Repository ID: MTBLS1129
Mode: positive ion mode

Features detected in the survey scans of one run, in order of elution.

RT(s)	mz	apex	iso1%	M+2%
252	582.216	3.5e4	-	-
252	576.482	3.2e4	-	-
252	674.756	3.1e4	195	-
252	787.897	3.0e4	-	-
252	806.698	2.9e4	-	-
252	582.354	2.9e4	-	-
252	675.743	2.9e4	125	-
252	578.086	2.9e4	-	-
252	806.493	2.8e4	-	-
252	580.941	2.8e4	-	-
252	674.096	2.7e4	-	-
252	576.351	2.6e4	-	-
252	585.481	2.3e4	-	-
252	681.930	2.2e4	157	-
252	669.090	2.1e4	-	-
252	806.894	2.0e4	-	-
252	806.294	1.8e4	-	-
252	669.735	1.7e4	-	-
252	587.655	5.9e4	-	-
252	587.511	5.5e4	-	-
252	587.796	5.1e4	-	-
252	588.363	4.9e4	-	-
252	682.421	4.8e4	81	-
252	594.513	4.5e4	-	-
252	689.756	4.3e4	56	-
252	689.923	4.3e4	37	-
252	586.797	4.2e4	-	-
252	683.254	4.2e4	-	-
252	586.945	4.0e4	-	-
252	681.765	3.9e4	65	-
252	588.791	3.7e4	-	-
252	593.098	3.6e4	-	-
252	587.094	3.4e4	-	-
252	587.945	3.3e4	-	-
252	582.780	3.2e4	-	-
252	585.072	3.0e4	-	-
252	584.937	2.6e4	-	-
252	595.364	2.5e4	-	-
252	815.301	2.5e4	-	-
252	805.500	2.4e4	-	-
252	815.501	2.4e4	-	-
252	585.637	2.4e4	-	-
252	585.941	2.4e4	-	-
252	824.105	2.3e4	-	-
252	683.084	2.2e4	161	-
252	591.640	2.2e4	-	-
252	805.902	2.0e4	-	-
252	814.310	1.9e4	-	-
252	679.741	1.9e4	-	-
252	824.504	1.9e4	-	-
252	679.099	1.8e4	-	-
252	696.431	1.8e4	106	-
252	592.491	1.7e4	-	-
252	589.486	1.6e4	-	-
252	823.112	1.6e4	-	-
252	593.946	6.0e4	48	-
252	593.801	5.9e4	-	-
252	594.794	4.1e4	-	-
252	600.096	4.1e4	-	-
252	600.228	3.8e4	42	-
252	593.656	3.4e4	-	-
252	599.952	3.4e4	-	-
252	689.107	3.3e4	93	-
252	690.102	3.0e4	-	-
252	595.218	2.9e4	-	-
252	593.243	2.8e4	-	-
252	597.794	2.8e4	-	-
252	588.940	2.7e4	-	-
252	601.087	2.7e4	-	-
252	824.303	2.6e4	-	-
252	696.269	2.5e4	86	-
252	683.586	2.5e4	-	-
252	689.268	2.5e4	125	-
252	697.435	2.4e4	-	-
252	832.907	2.1e4	-	-
252	684.238	2.0e4	-	-
252	593.393	2.0e4	-	-
252	599.805	2.0e4	-	-
252	591.094	1.9e4	-	-
252	823.313	1.8e4	-	-
252	691.258	1.7e4	-	-
252	833.106	1.7e4	-	-
252	597.492	1.7e4	-	-
252	598.493	1.6e4	-	-
252	688.763	1.6e4	-	-
252	690.419	1.6e4	199	-
252	697.760	1.6e4	108	-
252	686.102	1.4e4	-	-
252	687.751	1.4e4	-	-
252	610.230	1.3e4	-	-
252	693.604	1.2e4	-	-
253	600.798	4.5e4	-	-
253	600.948	3.9e4	-	-
253	606.521	3.8e4	-	-
253	606.662	3.5e4	-	-
253	606.378	3.5e4	-	-
253	600.375	3.3e4	-	-
253	600.656	3.0e4	-	-
253	607.089	2.8e4	-	-
253	601.651	2.8e4	-	-
253	463.258	2.8e4	-	-
253	605.812	2.8e4	-	-
253	607.230	2.7e4	-	-
253	704.611	2.6e4	-	-
253	605.956	2.5e4	-	-
253	606.953	2.3e4	-	-
253	704.435	2.1e4	91	-
253	703.613	2.0e4	-	-
253	603.952	2.0e4	-	-
253	599.383	1.9e4	-	-
253	600.516	1.8e4	-	-
253	603.646	1.5e4	-	-
253	823.915	1.3e4	-	-
253	842.113	1.2e4	-	-
253	832.321	1.2e4	-	-
253	609.953	1.1e4	-	-
253	612.810	3.5e4	-	-
253	613.376	2.8e4	-	-
253	612.958	2.8e4	-	-
253	605.672	2.3e4	-	-
253	607.651	2.0e4	58	-
253	612.110	1.9e4	-	-
253	607.798	1.9e4	-	-
253	612.528	1.8e4	-	-
253	703.774	1.7e4	103	-
253	613.806	1.7e4	-	-
253	619.527	1.6e4	-	-
253	711.119	1.6e4	-	-
253	607.939	1.6e4	-	-
253	612.257	1.5e4	-	-
253	841.913	1.5e4	-	-
253	606.106	1.5e4	-	-
253	601.360	1.4e4	-	-
253	711.283	1.4e4	-	-
253	614.088	1.3e4	-	-
253	614.228	1.1e4	-	-
253	712.277	1.1e4	-	-
253	471.181	1.0e4	-	-
253	616.809	1.0e4	-	-
253	712.435	8.8e3	169	-
253	618.961	2.6e4	57	-
253	619.811	2.5e4	-	-
253	619.107	2.4e4	-	-
253	619.665	2.2e4	-	-
253	613.524	2.1e4	-	-
253	625.386	2.1e4	-	-
253	611.957	1.9e4	-	-
253	626.099	1.7e4	-	-
253	619.242	1.7e4	-	-
253	719.275	1.7e4	58	-
253	613.667	1.6e4	-	-
253	618.813	1.6e4	-	-
253	712.116	1.5e4	-	-
253	613.106	1.4e4	-	-
253	718.282	1.3e4	93	-
253	719.113	1.3e4	93	-
253	726.451	1.2e4	96	-
253	726.617	1.2e4	-	-
253	620.656	1.2e4	-	-
253	718.449	1.1e4	-	-
253	620.520	1.1e4	-	-
253	727.446	9.9e3	-	-
253	719.938	9.8e3	98	-
253	619.389	9.7e3	-	-
253	626.666	9.4e3	-	-
253	231.907	6.9e3	-	-
254	625.538	1.8e4	-	-
254	625.961	1.6e4	-	-
254	631.817	1.5e4	-	-
254	625.113	1.4e4	-	-
254	625.249	1.4e4	-	-
254	631.119	1.3e4	-	-
254	624.824	1.3e4	-	-
254	631.968	1.2e4	-	-
254	618.262	1.1e4	-	-
254	733.784	1.0e4	-	-
254	725.626	1.0e4	69	-
254	630.972	9.2e3	-	-
254	868.330	7.3e3	-	-
254	631.540	1.4e4	-	-
254	637.972	1.3e4	-	-
254	637.825	1.2e4	-	-
254	631.396	1.1e4	-	-
254	637.126	9.7e3	-	-
254	733.133	9.3e3	98	-
254	631.267	8.3e3	-	-
254	644.976	7.5e3	-	-
254	644.827	8.9e3	-	-
254	638.677	8.4e3	-	-
254	637.271	8.1e3	-	-
254	650.406	5.9e3	-	-
254	656.834	5.8e3	-	-
254	643.973	5.7e3	-	-
255	303.207	6.1e3	-	-
255	455.787	4.4e4	-	-
255	493.247	7.0e3	-	-
257	479.142	2.9e4	18	101
257	470.136	6.1e3	-	-
257	439.161	5.6e3	-	-
257	255.942	9.5e3	-	-
